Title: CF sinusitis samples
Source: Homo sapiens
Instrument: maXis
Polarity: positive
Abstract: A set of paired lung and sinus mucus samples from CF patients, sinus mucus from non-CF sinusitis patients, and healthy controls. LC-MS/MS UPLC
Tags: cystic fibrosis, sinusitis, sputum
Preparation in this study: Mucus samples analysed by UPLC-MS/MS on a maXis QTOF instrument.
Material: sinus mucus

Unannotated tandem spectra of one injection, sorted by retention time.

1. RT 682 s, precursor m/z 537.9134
200.955 ... 100, 129.987 ... 82, 522.532 ... 48, 265.965 ... 47,
284.295 ... 34, 266.283 ... 32, 535.324 ... 29, 158.965 ... 25,
257.274 ... 25, 326.988 ... 25, 380.879 ... 23, 358.108 ... 22,
111.116 ... 22, 226.949 ... 22, 285.293 ... 21, 304.889 ... 21,
109.097 ... 21, 130.993 ... 20, 135.000 ... 20, 123.111 ... 20,
283.282 ... 20, 161.020 ... 19, 247.915 ... 19, 282.278 ... 19,
174.952 ... 19, 492.554 ... 19, 381.050 ... 18, 521.608 ... 18

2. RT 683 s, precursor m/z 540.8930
200.955 ... 100, 284.298 ... 62, 256.263 ... 46, 522.526 ... 44,
270.981 ... 42, 523.529 ... 42, 266.284 ... 38, 158.961 ... 38,
135.008 ... 31, 265.968 ... 30, 494.535 ... 26, 302.305 ... 25,
221.968 ... 25, 123.129 ... 23, 420.874 ... 22, 240.254 ... 22,
141.962 ... 22, 505.535 ... 22, 539.287 ... 22, 197.981 ... 21,
240.266 ... 21, 496.536 ... 21, 129.987 ... 20, 285.306 ... 20,
506.524 ... 20, 181.091 ... 19, 488.839 ... 19, 524.531 ... 19

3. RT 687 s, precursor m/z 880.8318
226.954 ... 100, 184.073 ... 59, 404.916 ... 43, 265.969 ... 41,
469.923 ... 38, 540.887 ... 36, 294.940 ... 35, 401.937 ... 34,
184.092 ... 30, 498.907 ... 29, 430.911 ... 28, 242.924 ... 24,
336.936 ... 24, 217.129 ... 23, 216.098 ... 23, 381.298 ... 22,
472.906 ... 22, 129.988 ... 22, 282.957 ... 22, 538.920 ... 22,
151.131 ... 22, 362.925 ... 22, 254.140 ... 21, 642.802 ... 21,
508.959 ... 20, 721.107 ... 20, 724.789 ... 20, 249.111 ... 20

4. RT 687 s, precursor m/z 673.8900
226.953 ... 100, 265.963 ... 89, 200.953 ... 59, 336.926 ... 38,
129.989 ... 26, 158.963 ... 22, 253.141 ... 16, 539.819 ... 16,
404.916 ... 16, 106.064 ... 15, 541.892 ... 14, 174.129 ... 14,
366.911 ... 14, 307.152 ... 14, 263.078 ... 13, 333.944 ... 13,
401.942 ... 13, 226.849 ... 13, 437.176 ... 13, 671.694 ... 13,
294.939 ... 12, 355.136 ... 12, 670.684 ... 12, 266.108 ... 12,
299.120 ... 12, 301.213 ... 12, 667.795 ... 12, 444.233 ... 11

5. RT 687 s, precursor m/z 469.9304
129.990 ... 100, 200.954 ... 66, 197.977 ... 46, 226.954 ... 39,
385.187 ... 34, 169.126 ... 32, 123.042 ... 30, 245.892 ... 29,
284.079 ... 27, 226.258 ... 26, 467.315 ... 25, 158.965 ... 23,
327.135 ... 22, 265.965 ... 21, 270.987 ... 21, 221.156 ... 19,
221.980 ... 19, 349.904 ... 19, 467.552 ... 18, 468.370 ... 16,
332.880 ... 16, 228.160 ... 15, 327.204 ... 13, 350.959 ... 11,
361.162 ... 3

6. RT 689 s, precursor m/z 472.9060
129.987 ... 100, 200.954 ... 96, 136.008 ... 42, 255.124 ... 41,
175.033 ... 40, 135.006 ... 39, 471.396 ... 36, 241.978 ... 35,
226.945 ... 33, 202.991 ... 32, 263.052 ... 32, 470.241 ... 31,
471.334 ... 29, 197.978 ... 28, 283.114 ... 28, 116.122 ... 26,
130.991 ... 26, 140.966 ... 26, 217.109 ... 26, 270.002 ... 26,
158.956 ... 25, 159.956 ... 21, 267.064 ... 19, 339.272 ... 19,
208.064 ... 16, 265.991 ... 13, 267.972 ... 11, 312.878 ... 10

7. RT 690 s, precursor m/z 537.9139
200.955 ... 100, 298.924 ... 49, 158.963 ... 44, 129.988 ... 44,
197.974 ... 24, 198.957 ... 22, 135.000 ... 21, 536.411 ... 20,
302.309 ... 20, 499.263 ... 19, 130.986 ... 19, 172.123 ... 19,
116.990 ... 19, 536.337 ... 19, 254.285 ... 18, 273.180 ... 18,
494.520 ... 18, 449.863 ... 18, 196.974 ... 17, 200.983 ... 17,
402.885 ... 17, 226.957 ... 16, 420.849 ... 16, 469.046 ... 16,
362.923 ... 16, 137.061 ... 15, 336.003 ... 15, 403.860 ... 15

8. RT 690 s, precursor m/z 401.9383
129.987 ... 100, 226.951 ... 51, 212.022 ... 32, 311.292 ... 31,
165.145 ... 29, 158.964 ... 27, 341.361 ... 26, 123.042 ... 26,
321.919 ... 25, 331.226 ... 25, 291.154 ... 24, 399.314 ... 23,
197.971 ... 23, 283.265 ... 22, 159.117 ... 20, 355.214 ... 18,
150.127 ... 17, 363.917 ... 17, 289.181 ... 14

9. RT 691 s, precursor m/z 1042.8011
226.954 ... 100, 430.917 ... 80, 566.892 ... 65, 634.882 ... 65,
770.855 ... 51, 634.930 ... 44, 702.874 ... 44, 498.903 ... 36,
885.297 ... 36, 294.946 ... 30, 158.965 ... 28, 952.743 ... 27,
309.136 ... 26, 884.728 ... 25, 362.927 ... 24, 200.951 ... 24,
379.921 ... 24, 784.361 ... 23, 437.181 ... 22, 569.044 ... 21,
704.846 ... 21, 950.730 ... 21, 150.132 ... 21, 499.911 ... 21,
189.012 ... 20, 270.981 ... 20, 567.884 ... 20, 661.535 ... 20

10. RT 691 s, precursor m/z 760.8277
226.954 ... 100, 362.935 ... 70, 158.966 ... 46, 270.979 ... 36,
352.900 ... 33, 422.899 ... 32, 404.917 ... 31, 216.923 ... 30,
420.890 ... 27, 218.933 ... 26, 430.917 ... 26, 639.859 ... 26,
217.930 ... 25, 519.873 ... 25, 235.158 ... 24, 399.067 ... 24,
683.495 ... 23, 267.181 ... 23, 399.274 ... 23, 184.084 ... 22,
381.295 ... 22, 474.944 ... 22, 534.105 ... 22, 284.911 ... 22,
336.926 ... 21, 353.974 ... 21, 187.151 ... 21, 345.288 ... 21

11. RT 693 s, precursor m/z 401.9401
129.990 ... 100, 232.073 ... 56, 197.981 ... 47, 136.113 ... 43,
297.182 ... 43, 148.005 ... 42, 231.068 ... 38, 331.951 ... 38,
312.304 ... 37, 132.984 ... 33, 185.114 ... 29, 283.265 ... 24,
362.907 ... 19, 343.187 ... 12

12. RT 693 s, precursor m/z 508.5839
508.584 ... 100, 265.972 ... 12, 271.322 ... 11, 183.062 ... 11,
226.952 ... 11, 209.079 ... 10, 222.909 ... 10, 162.943 ... 10,
249.220 ... 10, 319.196 ... 9, 122.956 ... 9, 158.966 ... 8,
324.190 ... 8, 407.833 ... 8, 236.977 ... 8, 270.316 ... 8,
307.867 ... 8, 339.305 ... 8, 405.914 ... 8, 464.312 ... 8,
241.010 ... 8, 371.170 ... 8, 372.163 ... 8, 277.947 ... 8,
189.050 ... 7, 305.167 ... 7, 144.937 ... 7, 280.878 ... 7

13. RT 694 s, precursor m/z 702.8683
226.953 ... 100, 362.928 ... 45, 294.939 ... 19, 227.957 ... 16,
158.969 ... 11, 184.076 ... 8, 430.917 ... 8, 159.964 ... 7,
699.936 ... 6, 265.969 ... 5, 161.053 ... 5, 367.033 ... 5,
295.946 ... 5, 480.830 ... 5, 296.027 ... 5, 200.952 ... 4,
336.919 ... 4, 161.020 ... 4, 364.935 ... 4, 379.905 ... 4,
221.965 ... 4, 563.469 ... 4, 614.886 ... 4, 233.078 ... 4,
504.841 ... 4, 337.270 ... 4, 358.945 ... 4, 701.084 ... 4

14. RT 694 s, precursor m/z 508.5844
508.584 ... 100, 150.127 ... 20, 151.969 ... 14, 291.120 ... 14,
167.012 ... 13, 224.904 ... 13, 265.959 ... 13, 506.340 ... 13,
371.154 ... 12, 389.170 ... 12, 200.961 ... 12, 158.959 ... 12,
256.270 ... 11, 289.743 ... 11, 438.259 ... 11, 197.078 ... 11,
372.075 ... 11, 254.286 ... 11, 271.325 ... 10, 372.177 ... 10,
239.028 ... 10, 322.140 ... 10, 447.776 ... 9, 246.032 ... 8,
256.888 ... 8, 242.930 ... 8, 240.921 ... 7, 462.826 ... 7

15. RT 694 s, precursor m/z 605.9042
226.952 ... 100, 265.965 ... 94, 200.955 ... 61, 129.989 ... 37,
603.404 ... 29, 301.216 ... 28, 506.596 ... 26, 586.061 ... 26,
135.004 ... 25, 337.069 ... 23, 172.113 ... 23, 473.215 ... 23,
426.885 ... 22, 574.535 ... 22, 158.967 ... 21, 467.857 ... 21,
265.917 ... 21, 321.137 ... 21, 165.084 ... 20, 579.809 ... 20,
263.078 ... 19, 269.136 ... 19, 576.364 ... 19, 387.907 ... 19,
310.913 ... 18, 603.541 ... 18, 439.184 ... 18, 227.955 ... 17

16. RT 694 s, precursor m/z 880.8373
226.953 ... 100, 265.960 ... 62, 336.932 ... 62, 537.896 ... 61,
404.921 ... 51, 472.911 ... 47, 401.941 ... 46, 129.997 ... 43,
537.921 ... 38, 373.389 ... 36, 469.219 ... 33, 158.964 ... 32,
463.198 ... 32, 135.005 ... 32, 227.958 ... 31, 270.981 ... 30,
309.983 ... 30, 430.912 ... 30, 320.157 ... 30, 371.036 ... 30,
184.070 ... 29, 474.904 ... 29, 200.949 ... 29, 434.899 ... 29,
494.573 ... 29, 812.506 ... 29, 229.117 ... 28, 337.932 ... 28

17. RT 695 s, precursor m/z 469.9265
129.987 ... 100, 200.954 ... 38, 467.268 ... 25, 172.118 ... 20,
238.136 ... 19, 313.889 ... 16, 467.818 ... 16, 181.083 ... 15,
197.979 ... 15, 319.043 ... 14, 450.218 ... 14, 268.024 ... 14,
336.930 ... 14, 350.966 ... 14, 265.969 ... 13, 336.109 ... 13,
468.150 ... 13, 251.128 ... 12, 265.923 ... 11, 325.076 ... 11,
158.966 ... 9, 267.806 ... 3

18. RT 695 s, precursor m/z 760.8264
226.954 ... 100, 216.926 ... 50, 352.913 ... 38, 556.870 ... 37,
184.075 ... 35, 362.924 ... 27, 251.125 ... 27, 352.891 ... 26,
237.977 ... 24, 512.895 ... 24, 758.570 ... 24, 528.892 ... 23,
97.098 ... 23, 158.963 ... 23, 608.885 ... 23, 347.144 ... 22,
265.965 ... 21, 485.200 ... 21, 757.540 ... 21, 186.082 ... 21,
336.935 ... 21, 504.868 ... 21, 270.971 ... 21, 363.928 ... 21,
720.792 ... 21, 540.790 ... 20, 558.910 ... 20, 677.002 ... 20

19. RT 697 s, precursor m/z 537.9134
200.954 ... 100, 129.990 ... 82, 265.966 ... 74, 197.975 ... 66,
158.966 ... 58, 226.956 ... 57, 398.900 ... 55, 324.366 ... 52,
226.983 ... 49, 420.865 ... 47, 243.951 ... 44, 198.954 ... 43,
313.949 ... 43, 302.305 ... 42, 456.876 ... 42, 196.980 ... 41,
254.108 ... 41, 277.152 ... 41, 299.926 ... 41, 253.103 ... 40,
221.977 ... 39, 482.534 ... 39, 499.360 ... 39, 132.991 ... 38,
330.879 ... 38, 123.058 ... 37, 237.974 ... 37, 294.946 ... 37

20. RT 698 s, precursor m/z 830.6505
830.655 ... 100, 226.954 ... 80, 270.984 ... 72, 200.957 ... 67,
420.888 ... 62, 430.925 ... 57, 570.859 ... 54, 354.894 ... 49,
366.998 ... 42, 422.896 ... 41, 233.078 ... 40, 567.900 ... 40,
213.078 ... 40, 647.286 ... 40, 294.949 ... 39, 508.133 ... 38,
176.033 ... 37, 216.174 ... 37, 420.984 ... 36, 490.065 ... 35,
311.015 ... 34, 491.882 ... 33, 375.943 ... 31, 369.886 ... 31,
556.856 ... 31, 628.946 ... 31, 829.121 ... 31, 263.734 ... 30

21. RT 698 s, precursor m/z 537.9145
200.954 ... 100, 226.956 ... 54, 129.987 ... 49, 265.970 ... 46,
266.298 ... 40, 130.988 ... 37, 217.194 ... 37, 348.175 ... 33,
333.171 ... 32, 185.130 ... 31, 268.317 ... 31, 534.551 ... 30,
197.972 ... 29, 108.085 ... 28, 158.965 ... 28, 198.962 ... 27,
265.096 ... 27, 282.316 ... 26, 282.278 ... 26, 401.289 ... 26,
132.984 ... 25, 170.188 ... 25, 211.089 ... 25, 307.148 ... 24,
335.255 ... 24, 221.148 ... 24, 366.914 ... 22, 429.335 ... 22

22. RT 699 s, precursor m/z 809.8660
150.128 ... 100, 226.957 ... 39, 362.931 ... 37, 264.268 ... 25,
151.133 ... 24, 265.962 ... 22, 200.952 ... 17, 336.931 ... 16,
404.915 ... 14, 198.960 ... 11, 612.610 ... 11, 791.658 ... 10,
135.107 ... 10, 184.070 ... 10, 540.901 ... 10, 242.927 ... 9,
430.911 ... 9, 470.167 ... 9, 742.583 ... 9, 247.251 ... 9,
628.821 ... 9, 338.931 ... 9, 401.945 ... 9, 596.514 ... 9,
790.675 ... 9, 266.966 ... 9, 610.585 ... 9, 123.038 ... 8

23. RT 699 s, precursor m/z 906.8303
430.916 ... 100, 226.950 ... 87, 498.912 ... 60, 362.929 ... 53,
294.944 ... 36, 158.972 ... 28, 174.939 ... 17, 566.896 ... 17,
749.809 ... 17, 774.244 ... 16, 733.252 ... 16, 677.888 ... 16,
208.955 ... 15, 448.341 ... 15, 625.512 ... 15, 431.918 ... 15,
200.949 ... 13, 268.957 ... 13, 304.976 ... 13, 499.907 ... 13,
265.956 ... 13, 567.906 ... 13, 422.889 ... 13, 150.125 ... 13,
270.982 ... 13, 135.053 ... 12, 255.983 ... 12, 761.143 ... 12

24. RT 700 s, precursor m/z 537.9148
200.957 ... 100, 158.967 ... 54, 265.958 ... 45, 226.954 ... 39,
282.326 ... 32, 330.882 ... 31, 404.853 ... 30, 284.294 ... 29,
451.274 ... 27, 129.988 ... 25, 193.053 ... 25, 266.973 ... 25,
197.978 ... 25, 200.983 ... 23, 535.232 ... 23, 155.190 ... 21,
420.840 ... 20, 240.273 ... 20, 434.895 ... 19, 534.565 ... 19,
490.854 ... 19, 331.078 ... 17, 265.112 ... 16, 350.176 ... 16,
365.144 ... 15, 293.140 ... 14, 366.899 ... 14, 464.506 ... 13

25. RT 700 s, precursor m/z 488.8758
158.965 ... 100, 226.952 ... 67, 90.981 ... 62, 150.984 ... 62,
487.363 ... 56, 208.949 ... 53, 290.193 ... 51, 487.311 ... 47,
155.073 ... 46, 216.923 ... 44, 208.970 ... 43, 230.933 ... 43,
136.110 ... 43, 172.115 ... 42, 240.918 ... 38, 353.255 ... 37,
200.104 ... 36, 128.953 ... 32, 486.507 ... 31, 283.084 ... 30,
421.176 ... 30, 163.118 ... 29, 209.949 ... 29, 219.013 ... 29,
486.402 ... 27, 277.185 ... 27, 431.209 ... 26, 298.915 ... 22

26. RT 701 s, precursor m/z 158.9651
146.085 ... 100, 131.059 ... 60, 119.075 ... 43, 144.078 ... 39,
129.073 ... 37, 91.057 ... 36, 145.079 ... 35, 147.965 ... 19,
122.137 ... 17, 133.081 ... 16

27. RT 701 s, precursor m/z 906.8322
430.917 ... 100, 226.951 ... 91, 498.912 ... 86, 362.931 ... 53,
431.905 ... 31, 634.885 ... 31, 566.896 ... 28, 158.962 ... 27,
339.100 ... 21, 480.970 ... 20, 265.949 ... 19, 547.238 ... 19,
328.086 ... 18, 364.980 ... 18, 540.892 ... 18, 635.873 ... 16,
462.881 ... 16, 568.906 ... 16, 680.860 ... 15, 879.763 ... 15,
227.953 ... 14, 438.234 ... 14, 781.071 ... 14, 702.988 ... 14,
556.138 ... 14, 363.951 ... 13, 428.902 ... 13, 702.840 ... 13

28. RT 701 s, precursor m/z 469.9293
129.987 ... 100, 265.972 ... 32, 200.950 ... 27, 158.963 ... 26,
172.110 ... 26, 151.133 ... 23, 201.963 ... 22, 163.943 ... 22,
130.986 ... 21, 288.156 ... 21, 467.285 ... 21, 197.976 ... 18,
226.951 ... 18, 175.076 ... 18, 431.312 ... 17, 336.185 ... 16,
338.188 ... 15, 312.878 ... 15, 271.115 ... 15, 399.190 ... 14,
311.148 ... 13, 150.130 ... 13, 426.194 ... 13, 467.380 ... 12,
467.534 ... 10, 215.984 ... 10, 256.063 ... 6, 454.323 ... 6

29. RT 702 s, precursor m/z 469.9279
129.986 ... 100, 200.956 ... 93, 467.306 ... 51, 314.090 ... 49,
265.958 ... 43, 125.133 ... 42, 151.138 ... 41, 197.972 ... 39,
330.900 ... 33, 399.481 ... 33, 135.007 ... 30, 132.989 ... 30,
172.123 ... 30, 222.119 ... 30, 195.093 ... 29, 221.977 ... 29,
144.997 ... 27, 242.294 ... 26, 198.982 ... 25, 325.126 ... 24,
232.064 ... 24, 459.023 ... 24, 467.547 ... 21, 262.901 ... 20,
468.400 ... 19, 451.507 ... 18, 394.686 ... 17, 370.886 ... 16

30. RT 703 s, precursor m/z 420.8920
158.963 ... 100, 129.990 ... 36, 285.003 ... 35, 419.272 ... 35,
419.238 ... 33, 251.090 ... 32, 226.951 ... 30, 211.133 ... 28,
218.923 ... 28, 419.332 ... 27, 216.926 ... 25, 228.967 ... 24,
151.131 ... 22, 321.137 ... 21, 308.909 ... 19, 214.970 ... 18,
361.211 ... 18, 214.096 ... 16, 333.207 ... 16, 327.153 ... 15,
382.298 ... 14, 243.939 ... 12, 361.128 ... 11, 135.000 ... 7,
418.436 ... 5

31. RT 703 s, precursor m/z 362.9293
158.966 ... 100, 240.063 ... 23, 232.064 ... 22, 345.233 ... 22,
90.976 ... 22, 226.956 ... 18, 242.056 ... 16, 230.058 ... 15,
303.140 ... 15, 357.107 ... 10, 159.175 ... 8, 305.146 ... 8,
361.196 ... 7

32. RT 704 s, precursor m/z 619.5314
619.534 ... 100, 226.952 ... 40, 158.961 ... 20, 132.987 ... 15,
280.228 ... 14, 336.006 ... 14, 616.456 ... 14, 617.425 ... 13,
228.952 ... 12, 240.924 ... 12, 342.303 ... 12, 364.308 ... 12,
532.326 ... 12, 216.921 ... 12, 298.920 ... 12, 581.795 ... 12,
208.949 ... 12, 474.909 ... 12, 265.966 ... 12, 362.918 ... 12,
313.279 ... 12, 366.903 ... 12, 230.928 ... 11, 200.951 ... 11,
285.144 ... 11, 336.934 ... 10, 414.269 ... 10, 496.802 ... 10

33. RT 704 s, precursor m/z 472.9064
135.004 ... 100, 270.977 ... 55, 130.988 ... 38, 226.956 ... 36,
205.092 ... 36, 129.988 ... 34, 403.216 ... 33, 260.114 ... 33,
200.954 ... 32, 267.116 ... 30, 337.230 ... 30, 202.955 ... 27,
197.973 ... 27, 298.907 ... 27, 471.340 ... 26, 265.969 ... 24,
210.012 ... 22, 409.169 ... 22, 132.986 ... 22, 202.989 ... 22,
198.985 ... 21, 266.966 ... 21, 347.251 ... 21, 382.976 ... 21,
337.197 ... 20, 471.311 ... 17, 281.312 ... 8

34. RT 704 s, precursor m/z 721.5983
721.597 ... 100, 226.951 ... 85, 430.915 ... 47, 447.909 ... 38,
719.829 ... 34, 362.930 ... 30, 336.926 ... 25, 433.899 ... 24,
158.092 ... 24, 310.924 ... 24, 516.933 ... 24, 619.543 ... 23,
666.832 ... 23, 608.889 ... 23, 681.525 ... 23, 360.334 ... 22,
535.868 ... 22, 312.973 ... 21, 515.889 ... 21, 537.864 ... 21,
541.109 ... 21, 381.283 ... 21, 434.895 ... 21, 451.037 ... 21,
411.196 ... 21, 584.914 ... 21, 158.966 ... 20, 719.446 ... 20

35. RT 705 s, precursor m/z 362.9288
158.964 ... 100, 227.953 ... 43, 230.069 ... 32, 150.137 ... 31,
90.979 ... 29, 212.045 ... 29, 226.957 ... 28, 242.056 ... 27,
175.070 ... 23, 176.971 ... 22, 350.176 ... 22, 251.166 ... 21,
240.054 ... 20, 361.215 ... 18, 293.140 ... 17, 349.175 ... 15,
335.146 ... 15, 345.159 ... 12, 232.798 ... 11, 212.114 ... 9,
146.183 ... 8

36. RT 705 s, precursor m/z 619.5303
619.533 ... 100, 617.375 ... 31, 265.969 ... 21, 425.118 ... 20,
305.149 ... 18, 140.961 ... 18, 136.008 ... 17, 313.270 ... 16,
463.901 ... 16, 129.986 ... 15, 132.987 ... 15, 216.918 ... 15,
174.954 ... 15, 289.167 ... 15, 498.907 ... 15, 369.909 ... 14,
259.094 ... 14, 279.223 ... 14, 355.969 ... 13, 218.916 ... 13,
226.220 ... 13, 356.288 ... 13, 357.149 ... 13, 392.179 ... 13,
492.539 ... 13, 341.305 ... 13, 226.956 ... 12, 332.270 ... 12

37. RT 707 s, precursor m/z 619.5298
619.531 ... 100, 341.304 ... 32, 226.954 ... 20, 341.214 ... 14,
341.350 ... 13, 550.856 ... 13, 158.961 ... 12, 265.957 ... 11,
420.857 ... 11, 363.294 ... 11, 416.992 ... 11, 430.928 ... 11,
433.319 ... 11, 107.971 ... 11, 209.085 ... 10, 331.089 ... 10,
606.799 ... 10, 617.479 ... 10, 362.930 ... 10, 366.926 ... 10,
504.470 ... 10, 179.074 ... 10, 434.878 ... 10, 197.973 ... 9,
239.955 ... 9, 283.064 ... 9, 296.328 ... 9, 299.254 ... 9

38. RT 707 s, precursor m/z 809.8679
150.129 ... 100, 226.951 ... 99, 265.966 ... 74, 336.927 ... 59,
158.964 ... 50, 401.938 ... 42, 151.132 ... 38, 469.931 ... 30,
430.914 ... 30, 216.926 ... 28, 200.956 ... 25, 537.911 ... 23,
489.254 ... 23, 262.249 ... 22, 806.532 ... 22, 242.930 ... 21,
135.108 ... 20, 221.009 ... 20, 404.911 ... 19, 222.030 ... 19,
340.935 ... 18, 270.976 ... 17, 467.978 ... 17, 268.944 ... 16,
431.917 ... 16, 184.069 ... 16, 334.087 ... 16, 466.988 ... 16

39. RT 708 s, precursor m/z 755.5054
619.529 ... 100, 620.524 ... 83, 270.977 ... 60, 620.550 ... 59,
226.954 ... 58, 711.381 ... 39, 623.865 ... 32, 158.962 ... 31,
556.861 ... 31, 265.962 ... 30, 150.128 ... 29, 269.169 ... 29,
470.094 ... 28, 516.851 ... 28, 621.533 ... 27, 540.885 ... 27,
627.335 ... 27, 362.932 ... 26, 377.280 ... 26, 480.865 ... 26,
486.920 ... 26, 572.291 ... 26, 666.844 ... 25, 294.949 ... 25,
371.020 ... 25, 393.903 ... 24, 541.943 ... 24, 573.853 ... 24

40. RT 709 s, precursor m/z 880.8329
404.917 ... 100, 265.962 ... 86, 217.106 ... 80, 336.928 ... 71,
474.946 ... 67, 430.933 ... 64, 401.941 ... 54, 242.927 ... 51,
408.976 ... 47, 540.893 ... 42, 469.926 ... 42, 270.980 ... 40,
362.932 ... 40, 603.314 ... 38, 158.966 ... 37, 619.513 ... 36,
187.031 ... 36, 447.978 ... 34, 748.904 ... 34, 226.954 ... 33,
294.949 ... 33, 537.915 ... 33, 573.186 ... 33, 530.876 ... 32,
561.124 ... 31, 666.459 ... 31, 808.597 ... 31, 345.155 ... 31

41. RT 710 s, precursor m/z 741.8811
265.968 ... 100, 226.950 ... 92, 200.951 ... 72, 336.928 ... 69,
404.920 ... 52, 469.917 ... 44, 191.039 ... 35, 158.965 ... 32,
291.228 ... 32, 620.539 ... 31, 430.917 ... 30, 437.197 ... 28,
135.005 ... 27, 426.194 ... 26, 227.962 ... 26, 678.401 ... 26,
401.948 ... 25, 221.974 ... 24, 362.926 ... 24, 424.860 ... 24,
474.931 ... 24, 148.003 ... 23, 638.882 ... 23, 431.920 ... 23,
639.285 ... 23, 472.219 ... 22, 683.651 ... 22, 128.953 ... 21

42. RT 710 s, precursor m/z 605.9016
200.952 ... 100, 265.961 ... 57, 336.926 ... 27, 129.989 ... 24,
404.914 ... 23, 226.955 ... 22, 199.980 ... 21, 603.428 ... 18,
158.959 ... 17, 524.882 ... 16, 213.110 ... 14, 539.301 ... 13,
225.009 ... 12, 491.101 ... 12, 603.524 ... 12, 264.934 ... 12,
466.868 ... 12, 306.796 ... 12, 454.417 ... 12, 562.332 ... 12,
570.859 ... 12, 380.883 ... 11, 176.035 ... 11, 603.363 ... 11,
262.230 ... 11, 193.080 ... 11, 331.259 ... 11, 233.072 ... 10

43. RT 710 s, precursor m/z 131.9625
119.077 ... 100, 107.071 ... 97, 131.960 ... 52, 124.986 ... 40

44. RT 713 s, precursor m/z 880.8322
226.953 ... 100, 430.911 ... 78, 608.874 ... 76, 472.910 ... 73,
540.885 ... 46, 469.921 ... 42, 502.876 ... 40, 566.879 ... 39,
837.941 ... 38, 362.932 ... 37, 741.906 ... 37, 285.974 ... 35,
542.939 ... 35, 158.969 ... 34, 673.860 ... 34, 697.138 ... 34,
270.980 ... 33, 362.248 ... 33, 744.864 ... 33, 808.229 ... 32,
838.860 ... 31, 200.955 ... 30, 446.404 ... 30, 385.047 ... 29,
494.564 ... 29, 814.902 ... 29, 129.990 ... 28, 470.910 ... 28

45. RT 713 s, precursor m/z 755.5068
619.527 ... 100, 226.956 ... 33, 620.538 ... 25, 621.544 ... 24,
647.594 ... 23, 600.867 ... 21, 230.934 ... 20, 345.248 ... 20,
466.872 ... 20, 135.001 ... 18, 265.961 ... 18, 620.599 ... 17,
158.961 ... 17, 274.976 ... 17, 711.387 ... 17, 537.920 ... 17,
200.955 ... 16, 484.406 ... 16, 685.450 ... 16, 362.928 ... 16,
381.299 ... 16, 349.947 ... 16, 602.820 ... 16, 184.065 ... 15,
438.834 ... 15, 527.863 ... 15, 336.915 ... 15, 687.455 ... 15

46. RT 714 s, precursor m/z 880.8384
226.952 ... 100, 217.112 ... 26, 404.939 ... 26, 676.873 ... 26,
608.885 ... 26, 430.906 ... 25, 537.911 ... 24, 746.907 ... 19,
498.916 ... 18, 285.931 ... 17, 474.909 ... 17, 184.073 ... 17,
265.976 ... 17, 723.579 ... 16, 256.965 ... 16, 362.921 ... 16,
673.915 ... 16, 877.886 ... 16, 469.937 ... 15, 731.830 ... 15,
766.792 ... 15, 362.943 ... 15, 270.977 ... 15, 620.539 ... 15,
632.330 ... 15, 758.778 ... 15, 796.790 ... 14, 814.868 ... 14

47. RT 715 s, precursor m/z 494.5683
494.567 ... 100, 158.968 ... 49, 381.291 ... 30, 224.922 ... 28,
221.112 ... 22, 254.279 ... 21, 464.517 ... 21, 282.953 ... 20,
186.995 ... 20, 492.782 ... 20, 242.288 ... 19, 358.147 ... 19,
240.927 ... 18, 332.887 ... 17, 353.113 ... 17, 355.068 ... 17,
140.954 ... 16, 280.195 ... 16, 150.130 ... 15, 478.246 ... 14,
162.935 ... 12, 270.316 ... 12, 357.145 ... 12, 452.496 ... 12,
492.270 ... 11, 342.141 ... 10, 490.567 ... 9, 354.221 ... 9

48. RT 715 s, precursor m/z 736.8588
226.952 ... 100, 362.933 ... 34, 430.920 ... 28, 352.900 ... 27,
499.925 ... 26, 397.943 ... 24, 185.120 ... 24, 597.549 ... 23,
395.889 ... 21, 634.849 ... 21, 135.000 ... 21, 734.794 ... 21,
158.966 ... 20, 431.930 ... 20, 446.902 ... 20, 606.902 ... 20,
414.038 ... 19, 474.935 ... 19, 566.902 ... 19, 598.844 ... 18,
693.894 ... 18, 532.863 ... 18, 233.902 ... 17, 285.130 ... 17,
381.305 ... 17, 602.844 ... 17, 149.020 ... 17, 226.989 ... 17

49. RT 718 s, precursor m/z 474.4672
135.000 ... 100, 474.471 ... 96, 200.955 ... 79, 129.990 ... 62,
132.996 ... 58, 270.991 ... 58, 352.870 ... 56, 150.127 ... 54,
263.133 ... 49, 472.263 ... 48, 255.124 ... 47, 205.087 ... 46,
226.952 ... 45, 423.827 ... 45, 312.881 ... 44, 435.177 ... 44,
200.062 ... 38, 271.017 ... 34, 339.162 ... 32, 405.193 ... 30,
270.951 ... 27, 293.133 ... 27, 404.909 ... 25, 271.099 ... 15,
415.234 ... 15, 271.161 ... 12, 196.042 ... 6

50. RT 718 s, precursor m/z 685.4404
685.438 ... 100, 619.530 ... 55, 226.955 ... 49, 366.907 ... 47,
620.541 ... 47, 158.961 ... 30, 434.928 ... 22, 362.936 ... 21,
218.921 ... 20, 200.949 ... 19, 265.963 ... 18, 407.387 ... 18,
388.891 ... 18, 621.551 ... 17, 158.989 ... 17, 241.082 ... 17,
682.502 ... 17, 137.059 ... 16, 408.883 ... 16, 397.228 ... 16,
434.874 ... 16, 643.993 ... 16, 336.927 ... 15, 349.190 ... 15,
363.951 ... 15, 284.203 ... 15, 317.208 ... 15, 473.921 ... 15

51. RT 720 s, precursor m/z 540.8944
200.954 ... 100, 538.591 ... 37, 135.006 ... 35, 265.966 ... 25,
282.281 ... 15, 270.987 ... 15, 90.977 ... 15, 129.987 ... 14,
197.974 ... 14, 309.147 ... 14, 506.842 ... 14, 263.130 ... 13,
538.474 ... 13, 132.989 ... 12, 148.939 ... 12, 150.130 ... 12,
265.109 ... 12, 475.135 ... 12, 201.954 ... 11, 158.958 ... 11,
159.042 ... 11, 410.035 ... 11, 513.793 ... 11, 210.053 ... 11,
539.299 ... 10, 202.997 ... 9, 246.913 ... 9, 299.929 ... 9
